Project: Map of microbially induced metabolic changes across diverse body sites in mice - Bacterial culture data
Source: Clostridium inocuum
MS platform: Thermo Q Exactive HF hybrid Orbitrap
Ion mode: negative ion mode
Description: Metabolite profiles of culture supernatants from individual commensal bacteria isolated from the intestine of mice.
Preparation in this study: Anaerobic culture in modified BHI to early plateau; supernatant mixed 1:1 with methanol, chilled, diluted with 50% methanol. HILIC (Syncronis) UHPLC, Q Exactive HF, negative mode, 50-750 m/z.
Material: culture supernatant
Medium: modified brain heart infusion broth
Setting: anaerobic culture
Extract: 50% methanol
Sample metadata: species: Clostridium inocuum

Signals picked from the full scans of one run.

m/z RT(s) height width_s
119.025 107 1.2e4 12
118.025 107 1.1e4 10
117.042 107 9.3e4 4
132.900 107 1.8e4 56
117.008 107 1.6e4 3
117.009 107 1.2e4 5
100.915 108 3.2e4 6
144.955 108 1.8e4 8
167.836 110 6.8e4 25
169.833 110 6.5e4 25
169.834 110 2.5e4 28
214.949 110 2.3e4 8
288.964 110 1.5e4 10
277.859 110 6.6e4 12
217.944 110 5.6e4 11
185.006 110 5.4e4 17
279.856 110 5.3e4 13
227.012 110 3.9e4 8
273.000 110 3.8e4 10
171.831 110 2.6e4 21
215.037 110 2.3e4 29
171.830 110 1.9e4 24
226.801 110 1.7e4 11
109.933 110 1.6e4 27
281.853 110 1.4e4 13
241.883 110 1.4e4 12
257.946 110 1.1e4 14
135.894 111 4.3e4 43
296.966 111 1.8e4 9
174.977 111 1.6e4 13
116.996 112 5.5e4 3
117.042 112 9.0e4 6
100.952 112 3.5e4 8
146.927 112 2.2e4 5
115.897 112 1.9e4 8
117.029 112 1.5e4 5
226.071 113 9.1e4 8
224.802 113 3.7e4 34
199.941 113 3.5e4 13
224.017 113 1.4e4 19
144.030 114 8.5e4 9
100.040 114 4.3e4 9
284.931 114 2.6e4 16
153.868 114 1.9e4 23
235.917 114 1.5e4 11
178.940 114 1.2e4 14
116.995 114 6.2e4 5
117.043 114 1.4e4 4
116.996 115 3.2e4 4
115.943 115 2.3e4 10
93.009 115 2.0e4 7
155.865 115 1.3e4 22
144.955 115 1.3e4 13
139.001 116 4.7e4 18
83.025 116 4.3e4 7
100.926 116 1.1e4 5
133.050 117 2.7e4 13
85.999 117 1.4e4 23
144.066 118 8.7e4 17
527.249 118 3.5e4 19
100.926 118 1.5e4 4
75.008 120 1.8e4 10
201.858 123 1.9e4 57
115.944 123 1.9e4 32
173.925 123 2.2e4 17
146.927 123 1.6e4 8
200.858 124 9.6e4 61
83.025 124 5.4e4 11
115.897 124 1.9e4 13
209.066 124 1.2e4 14
230.102 125 3.9e4 10
100.914 125 2.2e4 11
312.835 126 8.3e4 19
244.847 126 2.7e4 43
328.808 126 2.1e4 22
171.946 126 1.9e4 21
84.990 126 1.2e4 14
100.926 127 1.8e4 8
226.119 127 7.8e4 26
234.819 127 5.3e4 45
227.103 127 4.3e4 13
211.071 127 1.3e4 14
236.816 128 1.5e4 29
235.819 128 1.2e4 24
212.055 129 3.8e4 8
244.027 129 1.0e4 10
83.025 130 5.5e4 5
234.061 130 1.4e4 25
149.045 130 8.5e4 21
131.034 130 6.4e4 10
195.050 130 6.1e4 20
192.066 131 3.9e4 9
113.024 131 2.6e4 23
190.050 132 3.1e4 10
71.014 132 2.8e4 18
119.010 132 1.5e4 6
117.924 133 2.2e4 40
146.927 133 1.7e4 4
357.165 133 1.6e4 17
187.021 133 7.2e4 15
101.024 133 4.7e4 15
269.086 133 3.5e4 12
261.058 133 3.1e4 11
186.933 133 1.3e4 14
100.914 134 2.1e4 18
131.034 136 5.7e4 14
239.076 136 3.2e4 11
361.160 136 3.0e4 16
204.050 136 2.2e4 15
115.897 136 1.9e4 14
185.021 136 1.3e4 18
219.959 136 1.2e4 14
243.898 136 1.1e4 12
303.988 136 1.1e4 10
345.129 136 3.6e4 12
367.110 138 1.7e4 14
146.927 138 1.5e4 9
375.139 139 2.1e4 14
452.213 139 1.7e4 14
451.181 139 7.2e4 11
293.074 139 3.7e4 17
325.012 139 3.0e4 13
171.040 139 1.4e4 14
489.194 139 1.4e4 14
275.102 139 1.4e4 19
341.043 139 1.3e4 15
467.212 140 7.3e4 13
226.084 140 1.6e4 17
181.097 140 1.4e4 14
473.163 140 1.4e4 11
332.085 140 1.3e4 18
141.019 141 2.0e4 11
259.074 142 2.9e4 17
100.952 142 2.2e4 22
483.244 142 2.1e4 16
301.139 142 1.5e4 30
225.149 142 1.1e4 9
326.134 142 2.0e4 23
100.914 142 1.9e4 13
309.105 142 1.5e4 30
468.216 142 1.4e4 14
310.103 142 1.4e4 17
277.095 142 1.0e4 22
83.025 144 5.8e4 16
100.926 145 1.9e4 6
343.149 147 8.2e4 17
199.977 147 2.6e4 14
300.029 149 2.4e4 11
286.014 150 2.1e4 11
185.042 150 1.5e4 15
132.074 150 1.4e4 30
216.980 152 3.2e4 18
202.964 153 1.8e4 19
271.998 154 8.0e4 14
257.982 154 4.3e4 16
203.111 154 3.5e4 15
89.008 154 2.4e4 5
89.040 155 3.6e4 3
89.008 155 4.1e4 3
89.040 156 5.0e4 3
287.123 156 2.7e4 16
165.055 157 8.0e4 25
83.025 157 7.1e4 10
89.040 157 5.3e4 3
231.047 157 1.3e4 16
117.079 157 1.1e4 16
89.040 158 5.0e4 3
229.068 158 1.7e4 20
100.914 158 1.7e4 7
89.008 159 7.7e4 3
117.032 159 1.1e4 16
88.040 160 8.6e4 12
100.952 160 1.3e4 4
89.018 160 1.1e4 5
83.025 161 8.3e4 7
89.031 161 1.5e4 6
89.040 161 8.4e4 2
100.914 161 1.3e4 4
192.066 162 1.0e5 19
89.040 162 1.0e5 3
89.031 162 1.6e4 4
229.118 162 1.4e4 20
412.052 162 1.1e4 6
411.879 162 1.1e4 38
89.029 163 1.9e4 5
89.040 163 9.7e4 4
281.086 163 3.6e4 17
89.019 163 1.4e4 8
89.040 164 9.9e4 3
89.019 164 2.1e4 5
89.017 164 1.7e4 7
89.040 166 9.4e4 3
89.009 166 9.8e4 4
83.025 167 8.1e4 5
112.040 167 1.5e4 10
190.017 168 5.8e4 11
325.112 168 2.5e4 18
100.914 168 1.7e4 12
89.031 168 1.6e4 5
89.039 168 7.0e4 4
